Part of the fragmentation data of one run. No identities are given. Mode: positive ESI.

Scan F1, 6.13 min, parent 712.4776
280.2606:100
281.2649:20
437.1890:15
298.2761:9
282.2765:6
295.1465:5
115.0377:4
243.1316:4
262.2633:4
467.2568:4
149.1325:4
263.2433:4
572.0191:4
250.2552:4

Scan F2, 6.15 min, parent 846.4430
415.2110:100
437.1936:60
119.0840:41
416.2124:23
281.1401:16
135.0790:11
295.1182:5
120.0893:4
438.1961:4
808.0267:4
147.0678:3

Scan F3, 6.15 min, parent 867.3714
453.1661:100
454.1743:21
455.1721:15
311.2610:7
606.5585:6
456.1687:4
130.0683:3
757.4114:3
375.8956:3
129.1021:3
155.0949:3
863.6313:3
764.1030:3

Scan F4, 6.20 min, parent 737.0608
184.0744:100
734.5655:36
437.1955:12
277.1509:11
348.1938:11
136.0739:10
349.1913:10
726.3954:10
309.2022:9
560.7968:8
187.0881:8
215.1336:8
249.1588:8
136.0988:7

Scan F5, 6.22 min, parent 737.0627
184.0733:100
734.5660:39
249.1588:14
669.3492:9
337.0984:8
115.0855:8
277.1517:7
437.1975:7
597.3593:7
607.7645:7
243.1517:7
314.1419:7
271.1765:6
519.6606:6

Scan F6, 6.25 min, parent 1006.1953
414.1704:100
283.1267:84
513.2347:38
136.0747:25
295.1083:20
866.7974:16
965.1688:15
415.1711:15
910.4857:15
866.4746:14
964.8434:13
215.1405:12
701.2986:11
514.2394:10

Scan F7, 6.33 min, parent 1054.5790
358.1697:100
359.1727:14
471.2648:10
754.9446:8
922.0124:8
1054.5771:8
104.1063:8
472.2684:7
941.6236:7
361.1941:6
231.1695:6
925.1863:6
785.3777:6
521.3522:6

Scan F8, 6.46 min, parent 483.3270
184.0722:100
104.1048:31
339.2906:26
311.2559:23
124.9994:20
184.0999:16
186.0723:14
155.0094:13
105.1076:11
312.2663:10
126.0031:9
84.0824:8
129.1073:7
185.0723:7

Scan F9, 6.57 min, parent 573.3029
313.2722:100
314.2762:19
282.2758:18
98.9811:11
155.0088:9
393.2350:9
387.2750:7
355.0400:6
515.2214:5
111.1107:5
81.0675:5
234.1176:4
186.0783:4
389.3195:4

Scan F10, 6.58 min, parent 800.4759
282.2780:100
184.0747:33
283.2790:19
81.0709:6
300.2876:6
252.2650:5
264.2712:4
786.1065:4
327.2836:4
476.7145:4
605.5560:4
607.1309:3
127.9480:3
779.9476:3

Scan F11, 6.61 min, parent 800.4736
282.2791:100
184.0748:22
283.2872:14
185.0789:9
252.2720:9
184.1067:8
211.2009:6
592.3218:6
418.1059:5
104.1060:5
300.2906:5
284.2899:5
299.1606:5
221.2296:5

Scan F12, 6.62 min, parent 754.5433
754.5416:100
382.2683:33
184.0721:28
495.3561:14
467.3644:11
260.1957:9
383.2755:8
200.1349:6
450.3326:4
697.4818:4
268.2230:4
147.1140:4
384.2638:3
129.1062:3

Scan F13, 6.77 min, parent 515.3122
459.2459:100
104.1055:32
313.2769:15
515.3103:12
478.3266:12
460.2417:11
184.0720:5
359.1805:3
475.2058:3
485.7735:3

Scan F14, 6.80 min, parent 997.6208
522.3534:100
184.0734:59
518.3196:55
523.3533:19
496.3319:18
544.3378:12
104.1043:12
636.3258:12
519.3167:11
995.9601:10
520.3232:10
172.1204:10
394.1701:9
760.9147:9

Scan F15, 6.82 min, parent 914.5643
522.3546:100
184.0720:87
523.3556:17
337.1563:15
393.2144:9
524.3625:8
185.0767:6
524.2625:5
338.1534:5
394.2166:4
339.1562:3
544.3259:3

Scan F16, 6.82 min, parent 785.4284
337.1536:100
184.0725:22
338.1549:21
393.2172:16
190.0501:7
603.5319:4
394.2171:3

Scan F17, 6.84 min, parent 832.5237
337.1534:100
393.2151:21
338.1584:16
184.0707:6
394.2192:5
397.2679:4
190.0486:4
440.3089:4

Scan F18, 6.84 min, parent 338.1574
190.0494:100
172.0394:47
319.1434:15
144.0436:13
320.1451:7
144.0933:3
304.1129:3

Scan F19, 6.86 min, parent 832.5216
337.1535:100
393.2154:17
338.1523:13
339.1570:10
184.0720:7
394.2177:6
441.3131:6
415.2003:4
440.3118:4
438.3006:4
172.0415:3
299.2905:3

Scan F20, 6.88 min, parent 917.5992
482.3591:100
480.3080:61
438.2961:37
339.2876:33
483.3649:22
481.3076:12
462.2995:12
104.1060:7
439.3013:7
340.2959:6
463.2984:6
522.3548:5
266.2858:4
419.2527:3

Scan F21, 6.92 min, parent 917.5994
482.3587:100
480.3409:94
438.2946:29
339.2875:19
481.3468:19
483.3580:17
104.1067:14
544.3380:9
522.3488:8
439.2983:7
462.3047:7
482.2600:7
184.0710:5
340.2903:4

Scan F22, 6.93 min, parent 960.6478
522.3539:100
523.3569:36
480.3423:32
482.3548:11
524.3654:9
481.3510:7
184.0716:5
483.3608:4
438.3031:4
104.1081:3
544.3286:3

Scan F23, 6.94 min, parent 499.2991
443.2501:100
104.1061:47
313.2784:40
184.0728:38
496.3342:31
459.2607:30
105.1116:14
441.2234:13
298.1714:11
475.2121:10
97.0097:10
86.0937:10
499.3029:10
266.2844:10

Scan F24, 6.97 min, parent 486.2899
313.2722:100
173.0201:16
155.0093:16
314.2794:16
184.0717:10
98.9828:10
445.2595:9
88.0424:7
317.2959:7
226.2125:7
211.2053:6
264.2638:6
239.2644:5
166.1280:5

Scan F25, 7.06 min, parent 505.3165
104.1060:100
184.0725:41
365.3043:15
124.9994:8

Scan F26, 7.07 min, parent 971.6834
508.3735:100
509.3739:27
506.3593:23
510.3522:17
507.3617:12
511.3603:11
464.3097:10
508.2727:8
630.6168:6
264.2686:5
292.2988:4
531.3573:4
509.2818:4
104.1080:3

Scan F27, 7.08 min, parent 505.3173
104.1060:100
184.0733:56
365.3046:23
240.0980:12
125.0000:10
181.0236:9
86.0942:5
366.3078:3
447.2199:3

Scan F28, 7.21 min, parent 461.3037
292.3008:100
312.2702:48
144.0100:24
295.2415:20
116.0158:19
162.0211:19
415.3055:18
313.2692:15
246.9848:14
398.2695:14
459.3215:13
254.2813:13
416.2974:13
312.3391:12

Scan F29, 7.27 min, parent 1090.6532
490.3274:100
491.3347:23
275.2826:14
554.3479:8
399.1721:8
546.3590:7
438.3053:7
827.8558:7
1020.1502:7
189.1604:6
647.1790:6
359.1798:6
352.2638:6
588.8377:6

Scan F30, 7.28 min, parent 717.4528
184.0712:100
382.2709:40
341.3047:17
467.3541:14
147.1174:11
188.1446:11
339.2924:10
495.3566:10
240.2288:10
486.4721:9
311.2610:9
337.2728:9
450.3273:9
378.2690:8

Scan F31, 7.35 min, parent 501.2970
461.2633:100
443.2501:24
341.3054:16
495.2386:10
462.2698:10
477.2244:7
195.0045:6
479.7786:4

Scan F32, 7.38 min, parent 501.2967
461.2629:100
443.2503:16
341.3025:13
462.2671:8
477.2252:3
495.2394:3
363.3048:3

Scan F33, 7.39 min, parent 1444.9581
482.3194:100
524.3732:43
963.6342:18
483.3220:12
464.2430:10
649.4218:9
810.6279:9
965.6525:8
548.3582:8
945.6521:8
964.6389:7
484.4193:7
604.3624:7
1045.7551:6

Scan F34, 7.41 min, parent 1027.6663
546.3513:100
547.3522:29
524.3669:12
548.3579:7
487.2787:6
488.2918:5
104.1066:5
782.5558:4
525.3727:4
264.2687:4
247.1400:3

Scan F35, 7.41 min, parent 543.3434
487.2783:100
104.1051:20
543.3411:14
488.2802:11
341.3051:6
506.3565:4
443.2484:3
240.0977:3
146.9793:3

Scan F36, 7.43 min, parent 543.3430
487.2755:100
104.1058:32
488.2871:11
543.3417:9
341.3039:6
513.8079:6
184.0706:4
342.3080:3

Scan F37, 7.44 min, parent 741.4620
184.0730:100
120.0798:40
279.1689:18
320.1057:14
469.2167:9
235.1033:9
605.5539:8
338.1113:8
280.1682:6
321.1073:6
121.0816:5
321.0782:4
470.2061:4
659.4051:4

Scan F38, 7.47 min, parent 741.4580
184.0727:100
279.1696:12
120.0811:10
320.0995:7
185.0767:6
296.2711:5
292.1170:5
601.5162:5
303.0784:4
338.1150:4
177.0091:4
737.5026:4
149.1379:4
524.3626:3

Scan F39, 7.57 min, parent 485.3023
445.2676:100
479.2451:14
176.9935:11
145.9959:9
446.2715:8
294.3154:7
364.9737:6
427.2542:6
341.2991:6
461.2324:5
312.3231:3
462.2320:3

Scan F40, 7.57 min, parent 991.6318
466.3282:100
467.3295:29
524.3707:12
468.3326:10
448.3177:9
525.3755:7
341.3104:6
510.3895:6
508.3029:6
294.3180:5
104.1064:5
389.3042:4
526.3110:4
511.3957:4

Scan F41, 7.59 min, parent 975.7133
510.3906:100
511.3920:32
508.3772:16
510.2917:10
512.3942:9
509.3765:5
104.1076:4

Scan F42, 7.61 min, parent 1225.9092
366.1393:100
760.5804:81
761.5816:43
758.5692:35
184.0715:16
367.1443:16
168.0663:14
466.3250:12
520.5142:9
756.5430:9
205.0914:8
762.5877:7
759.5693:7
1210.7397:6

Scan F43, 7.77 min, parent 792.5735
605.5499:100
184.0736:49
606.5524:43
607.5535:10
604.5393:6
603.5269:6
267.2676:6
339.2918:6
185.0778:5
353.2851:5
341.3060:5
352.2815:4

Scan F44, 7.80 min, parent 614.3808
138.0537:100
168.0656:65
520.5120:59
264.2673:57
366.1383:34
521.5134:31
502.4957:24
204.0892:19
490.5133:16
504.5150:15
464.3486:14
282.2845:14
251.1308:13
186.0754:13

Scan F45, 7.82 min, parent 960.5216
237.1242:100
120.0812:26
555.2512:23
889.9919:17
881.4611:17
890.9931:17
683.3183:13
742.8987:13
704.2975:13
782.3840:13
930.8484:12
121.0838:11
890.4743:10
833.4335:9

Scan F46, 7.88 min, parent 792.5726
605.5471:100
606.5517:58
184.0718:53
607.5523:14
265.2521:8
339.2890:7
604.5353:7
603.5328:6
185.0755:5
341.3033:5
788.6078:4
95.0837:4
186.0780:4

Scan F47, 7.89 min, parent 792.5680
605.5471:100
184.0722:46
606.5530:43
607.5563:11
352.2821:7
185.0783:7
603.5314:5
341.3073:5
339.2858:4
265.2548:4
604.5433:4
353.2841:4

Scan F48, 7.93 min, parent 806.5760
184.0714:100
146.9809:21
625.5323:19
806.5693:16
605.5481:16
748.4988:10
337.2687:9
164.0107:8
747.4780:8
624.4928:8
504.3419:7
623.5095:7
751.5122:7
478.3233:7

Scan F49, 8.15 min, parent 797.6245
184.0714:100
794.5947:17
797.6295:15
185.0741:10
795.5896:9
504.3629:4
366.1482:4
274.0843:4
204.0811:3
361.2666:3
520.5052:3

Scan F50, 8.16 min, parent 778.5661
184.0726:100
385.2744:83
774.6359:44
635.5479:36
389.3083:30
721.4635:30
776.5641:26
591.5321:24
392.2988:23
185.0751:23
603.5349:23
639.5674:23
775.6390:20
604.5223:20

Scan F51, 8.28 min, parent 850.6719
184.0734:100
808.0068:20
808.9894:9
478.3385:8
848.6574:7
502.3524:7
688.9097:6
520.5043:6
587.3140:6
321.2375:5
504.3540:5
303.3036:5
313.1723:5
605.5508:5

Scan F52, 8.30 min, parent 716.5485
184.0724:100
339.2903:12
575.4982:12
185.0730:4
86.1171:3
577.5220:3

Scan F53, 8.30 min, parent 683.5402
184.0708:100
185.0771:28
95.0843:11
497.3770:9
624.3209:9
293.0894:9
681.5735:9
327.2063:8
305.2866:8
353.2315:8
352.1550:7
186.0798:7
337.1911:7
264.2688:6

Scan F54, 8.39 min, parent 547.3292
375.1704:100
431.2313:41
319.1099:24
376.1768:15
487.2968:15
263.0464:8
432.2454:8
509.2793:6
320.1011:6
488.3032:5
393.1911:5
86.0989:5
123.0442:4
289.2523:4

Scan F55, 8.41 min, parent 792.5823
184.0730:100
605.5499:83
606.5487:35
607.5579:13
185.0755:8
604.5323:6
792.5813:6
789.6126:6
352.2830:5
265.2524:5
603.5239:5
733.5063:4
735.5206:4
734.5159:4

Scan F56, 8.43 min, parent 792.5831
184.0724:100
605.5490:82
606.5529:48
607.5516:11
185.0757:11
792.5872:8
735.5284:8
733.5121:7
603.5328:6
604.5347:6
339.2917:6
341.3020:4
789.6198:4
353.2906:3

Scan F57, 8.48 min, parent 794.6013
184.0725:100
794.5965:24
606.5526:24
733.5120:22
735.5234:21
605.5501:17
792.5847:16
146.9817:11
737.5387:9
734.5165:9
736.5321:8
607.5465:7
591.5743:5
185.0784:5

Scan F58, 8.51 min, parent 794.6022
184.0721:100
606.5532:21
605.5505:19
792.5851:13
794.6014:11
735.5231:8
733.5145:6
185.0734:5
607.5502:5
352.2855:5
146.9783:5
736.5278:4
611.5422:3
737.5469:3

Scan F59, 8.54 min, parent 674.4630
184.0716:100
267.1214:34
323.1841:30
415.1709:22
324.1827:16
471.2410:14
527.2939:13
433.1812:10
489.2458:9
545.3137:5
528.2975:5
124.9991:5
184.1054:4
416.1802:4

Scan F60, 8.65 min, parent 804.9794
184.0722:100
801.6636:23
802.6616:19
749.5132:9
223.1095:7
185.0746:7
382.2675:6
605.5391:5
802.5537:5
467.3569:5
747.4797:4
667.6012:4
619.5238:4
750.5053:4

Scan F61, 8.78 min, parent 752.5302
184.0734:100
146.9803:74
752.5216:33
693.4503:33
361.2732:32
697.4779:32
387.2898:28
571.4707:27
363.2893:27
573.4866:26
569.4495:21
551.5020:20
337.2715:19
547.4684:17

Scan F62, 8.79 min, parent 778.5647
184.0720:100
721.4745:18
597.4835:15
599.5004:14
723.4882:14
146.9817:13
385.2746:13
185.0760:10
577.5169:8
775.6329:5
598.4849:5
774.6334:5
386.2780:5
776.6383:4

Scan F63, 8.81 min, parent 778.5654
184.0722:100
146.9809:19
721.4809:10
385.2717:9
723.4877:8
599.5016:8
597.4875:8
185.0763:6
577.5176:5
389.3079:4
186.0760:3
598.4810:3

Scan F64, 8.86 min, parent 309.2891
309.2869:100
98.0463:17
97.0395:8
124.0923:6
111.0448:5
220.8716:5
165.1109:4

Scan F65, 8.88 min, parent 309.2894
309.2928:100
97.0375:31
111.0545:14
225.1945:11
125.0773:8
237.1047:8
99.0557:8
252.2115:8
107.0858:7
239.2055:7
208.9243:7
181.1273:7
152.0038:7
195.1440:5

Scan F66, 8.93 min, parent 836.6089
184.0712:100
836.6199:31
653.5474:22
146.9818:19
777.5460:17
577.5206:14
776.5788:14
361.2696:11
653.6098:9
780.5446:9
650.5809:8
774.5662:8
650.5101:8
777.6322:8

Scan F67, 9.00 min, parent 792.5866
184.0726:100
605.5486:35
606.5525:15
185.0762:8
733.5121:7
792.5858:7
146.9811:6
735.5262:5
788.6127:4
607.5583:4
789.6184:3

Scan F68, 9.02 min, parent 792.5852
184.0725:100
605.5508:30
606.5496:17
185.0751:10
735.5305:8
733.5146:7
146.9821:7
789.6158:7
792.5925:5
734.5101:4
788.6164:4
604.5443:3

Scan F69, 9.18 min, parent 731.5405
184.0720:100
339.2882:9
185.0760:4
731.5392:4

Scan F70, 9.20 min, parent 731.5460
184.0724:100
339.2895:9
185.0743:4
731.5411:4

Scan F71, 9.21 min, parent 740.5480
184.0722:100
601.5161:11
737.5812:8
725.5587:7
736.5695:6
361.2726:6
726.5649:6
186.0742:6
602.5234:5
599.5211:5
185.0733:4
666.4796:4

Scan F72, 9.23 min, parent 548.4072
376.3931:100
394.4084:40
377.3941:22
548.4128:19
474.3650:11
79.0529:11
200.0307:10
97.1013:8
377.1853:8
264.2713:8
184.0762:7
277.2506:7
142.0265:7
111.1186:7

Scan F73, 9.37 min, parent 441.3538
441.3542:100
169.0311:11
91.0508:10
185.0667:10
205.0460:9
367.1679:9
170.9943:9
175.0333:9
277.2459:9
239.1034:9
137.9927:8
310.2115:7
153.0226:7
143.1145:6

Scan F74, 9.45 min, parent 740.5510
184.0723:100
601.5190:14
736.5721:7
361.2755:6
185.0773:6
599.4989:6
725.5667:6
737.5731:5
186.0806:5
602.5245:5
600.5101:4
703.5732:4

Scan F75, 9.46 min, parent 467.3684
467.3709:100
324.2654:9
240.1659:7
294.3341:6
213.0034:5
107.0821:5

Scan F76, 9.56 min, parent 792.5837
184.0725:100
605.5487:12
185.0761:12
606.5552:7
788.6100:5
733.5081:4
789.6268:4
792.5835:3

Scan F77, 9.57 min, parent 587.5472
587.5491:100
529.3646:17
531.2817:9
184.0724:8
478.3307:7
143.0084:6
204.0881:6
240.1143:6
93.0675:6
104.1041:5
283.2549:5
181.0934:5
338.1674:5
527.3430:5

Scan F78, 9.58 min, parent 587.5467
587.5464:100
184.0713:11
104.1064:8
181.0218:5
504.3398:5
105.0677:4
377.2588:4
391.7377:4
269.2445:4
168.0572:4
473.1762:4
231.1398:4
458.1068:3
337.1635:3

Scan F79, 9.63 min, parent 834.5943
184.0720:100
492.4781:77
264.2679:43
493.4792:35
236.2364:28
832.5792:20
816.5758:15
474.4616:13
817.5781:11
237.2370:8
834.5950:8
773.5108:7
146.9789:7
361.2726:6

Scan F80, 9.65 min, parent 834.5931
492.4774:100
184.0735:81
264.2687:33
236.2360:30
493.4778:30
832.5816:24
816.5795:19
474.4647:18
146.9825:10
817.5812:10
475.4699:10
185.0755:9
834.5994:7
494.4891:6

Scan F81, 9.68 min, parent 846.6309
184.0725:100
787.5596:16
846.6290:14
808.0042:10
665.5760:8
789.5804:7
641.5757:7
791.6018:6
184.1173:5
844.6229:5
663.5634:4
830.5779:4
595.4534:4
372.1045:4

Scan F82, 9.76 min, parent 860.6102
262.2518:100
518.4920:83
184.0729:57
519.4976:39
263.2543:28
500.4800:20
842.5936:20
280.2678:13
520.5058:10
843.5989:9
250.2509:8
501.4930:8
488.4783:7
502.4975:5

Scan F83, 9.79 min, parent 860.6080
518.4924:100
262.2527:75
184.0729:72
519.4948:32
842.5977:21
500.4797:17
263.2564:14
280.2636:12
250.2513:11
501.4892:10
520.4986:9
843.5945:8
264.2630:7
488.4842:6

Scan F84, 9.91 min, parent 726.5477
184.0721:100
361.2714:66
542.4926:44
339.2896:37
666.4796:34
337.2725:25
363.2847:19
667.4883:18
364.2605:16
362.2728:13
279.2702:11
583.5082:9
543.4925:8
135.1156:8

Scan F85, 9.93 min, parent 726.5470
184.0732:100
339.2887:46
361.2744:45
542.4875:37
666.4805:25
337.2736:24
364.2612:16
362.2785:13
543.4968:11
279.2690:11
392.2969:11
363.2835:10
667.4895:10
203.1780:8

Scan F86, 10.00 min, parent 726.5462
184.0724:100
361.2744:38
339.2873:35
666.4802:32
542.4887:32
337.2733:29
363.2884:17
667.4847:15
585.5275:15
364.2638:11
362.2717:11
587.5394:8
586.5198:8
726.5567:8

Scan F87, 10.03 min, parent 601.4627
601.4600:100
370.2739:10
221.2280:9
387.1298:9
280.2633:9
165.1604:8
99.0526:7
99.1175:7
599.4485:7
114.1038:7
297.1718:6
293.0995:6
223.0844:6
195.1206:5

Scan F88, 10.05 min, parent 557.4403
557.4352:100
155.1086:8
223.0975:7
253.1390:6
408.4373:6
383.1977:6
193.1092:6
363.1046:5

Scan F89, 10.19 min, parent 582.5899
282.2796:100
299.3057:56
368.3484:27
281.2925:23
283.2814:16
537.5377:15
123.1160:12
115.9633:8
300.3099:8
351.2309:7
394.3690:7
283.3353:7
102.0871:6
123.0824:6

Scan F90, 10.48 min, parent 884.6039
884.6055:100
184.0741:9
183.1018:5
242.9122:4
288.9721:4
623.5184:4
263.1477:4
271.1565:4
381.1767:3
605.5193:3
233.1739:3
799.9758:3
882.4913:3
507.2424:3

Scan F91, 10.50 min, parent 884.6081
884.6086:100
184.0819:3
155.1765:2
882.4120:2
880.6651:2
306.0964:1
321.0540:1

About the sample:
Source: Homo sapiens
Instrument: maXis
Study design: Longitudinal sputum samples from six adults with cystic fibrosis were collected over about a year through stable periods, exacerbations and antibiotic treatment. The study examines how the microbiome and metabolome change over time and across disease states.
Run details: extract: ethyl acetate and methanol; material: sputum; clinical group: cystic fibrosis; method: Bruker maXis Impact II, C18 reversed-phase LC-MS/MS
Project: Longitudinal CF Sputum Samples
